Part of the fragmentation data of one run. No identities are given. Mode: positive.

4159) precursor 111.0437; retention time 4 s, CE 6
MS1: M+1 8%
111.0440 999
111.0802 36

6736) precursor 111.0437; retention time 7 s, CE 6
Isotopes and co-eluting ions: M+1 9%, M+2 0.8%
111.0223 7
111.0436 999
111.1209 7

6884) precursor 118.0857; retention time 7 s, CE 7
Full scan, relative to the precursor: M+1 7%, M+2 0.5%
101.0164 6
118.0856 999

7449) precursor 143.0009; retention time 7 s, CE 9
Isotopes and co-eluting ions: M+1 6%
100.1083 355
100.1188 140
107.0834 514
115.0545 999
116.0685 493
126.0248 354
126.0904 514

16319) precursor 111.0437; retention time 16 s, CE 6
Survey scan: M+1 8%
111.0436 999
111.0795 58

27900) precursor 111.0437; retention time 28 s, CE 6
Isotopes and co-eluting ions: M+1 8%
110.0566 7
111.0437 999
111.0814 61

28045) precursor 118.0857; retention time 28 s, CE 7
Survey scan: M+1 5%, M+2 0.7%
118.0855 999
118.1262 6

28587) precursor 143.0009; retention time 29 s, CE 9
100.0179 183
100.0352 529
113.0231 430
116.0600 254
126.0167 246
127.0748 170
143.0013 999

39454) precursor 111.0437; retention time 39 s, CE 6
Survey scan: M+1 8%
111.0438 999
111.0812 11

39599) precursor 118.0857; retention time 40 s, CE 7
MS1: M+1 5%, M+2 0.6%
118.0858 999
118.1223 14

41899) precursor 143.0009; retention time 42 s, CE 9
100.0352 413
102.8906 452
112.0452 610
114.0532 585
116.0685 677
126.0127 321
127.0244 999

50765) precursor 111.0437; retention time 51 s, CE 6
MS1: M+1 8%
111.0437 999
111.0784 31

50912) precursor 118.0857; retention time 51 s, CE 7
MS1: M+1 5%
101.0966 11
118.0855 999

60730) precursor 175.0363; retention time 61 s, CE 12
116.9946 999
117.9928 238
118.9916 118

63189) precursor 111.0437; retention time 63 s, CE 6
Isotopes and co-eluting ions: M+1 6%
110.0584 63
111.0439 999
111.0757 10

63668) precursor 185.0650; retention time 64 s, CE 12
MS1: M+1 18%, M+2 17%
127.0239 999
146.0368 188

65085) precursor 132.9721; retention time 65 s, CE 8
107.0462 999

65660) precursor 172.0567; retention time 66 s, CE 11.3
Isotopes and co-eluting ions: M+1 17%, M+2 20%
117.0012 999
132.0534 343

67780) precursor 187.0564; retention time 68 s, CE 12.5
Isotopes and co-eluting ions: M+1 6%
109.0384 184
130.0480 234
187.0567 999

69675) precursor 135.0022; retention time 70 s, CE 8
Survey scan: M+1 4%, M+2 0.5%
134.0184 141
135.0021 999

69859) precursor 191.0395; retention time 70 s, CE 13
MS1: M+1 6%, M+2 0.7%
120.0044 18
134.0217 21
135.0038 70
146.9988 11
173.0292 112
174.0286 22
191.0394 999

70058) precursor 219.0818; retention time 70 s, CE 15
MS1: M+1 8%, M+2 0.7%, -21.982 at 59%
159.0489 999
161.0183 84
177.0606 555
202.0542 121
219.0807 818

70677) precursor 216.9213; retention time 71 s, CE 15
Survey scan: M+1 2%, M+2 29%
103.0496 275
129.1045 135
148.0009 128
148.9333 177
149.0183 999
150.0233 291
157.0263 144
159.0506 705
160.0311 304
161.0167 153
175.0303 373
177.0605 535
201.0735 59
202.0606 68

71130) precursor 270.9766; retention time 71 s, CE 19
134.0184 118
135.0021 999

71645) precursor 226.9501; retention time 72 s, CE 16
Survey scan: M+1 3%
104.9926 737
105.0205 93
135.0622 798
158.9655 999
168.0222 271
170.0108 452
181.0921 567
187.0597 309
209.0517 427

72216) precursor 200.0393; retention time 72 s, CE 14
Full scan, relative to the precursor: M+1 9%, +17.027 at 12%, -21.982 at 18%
117.0426 7
117.9868 23
119.0052 6
127.0234 12
128.9701 24
133.0591 19
139.9686 11
142.0446 7
143.0675 8
157.0525 10
200.0394 999

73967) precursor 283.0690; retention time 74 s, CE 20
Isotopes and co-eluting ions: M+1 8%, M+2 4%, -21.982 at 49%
140.9559 6
152.9569 11
157.1335 15
239.0412 14
283.0689 999

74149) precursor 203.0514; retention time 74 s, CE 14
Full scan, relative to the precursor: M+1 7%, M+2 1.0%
203.0041 143
203.0512 999
203.0736 174
203.1083 48

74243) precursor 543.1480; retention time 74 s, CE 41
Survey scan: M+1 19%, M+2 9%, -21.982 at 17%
283.0690 999
284.0710 51

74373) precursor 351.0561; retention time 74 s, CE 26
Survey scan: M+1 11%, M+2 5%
283.0682 999

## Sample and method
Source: Homo sapiens
Acquired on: Agilent 6550 QTOF
This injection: clinical group: unexplained infertility; material: follicular fluid; method: RPLC positive mode; sample source: Follicular fluid; fertility status: UI
Title: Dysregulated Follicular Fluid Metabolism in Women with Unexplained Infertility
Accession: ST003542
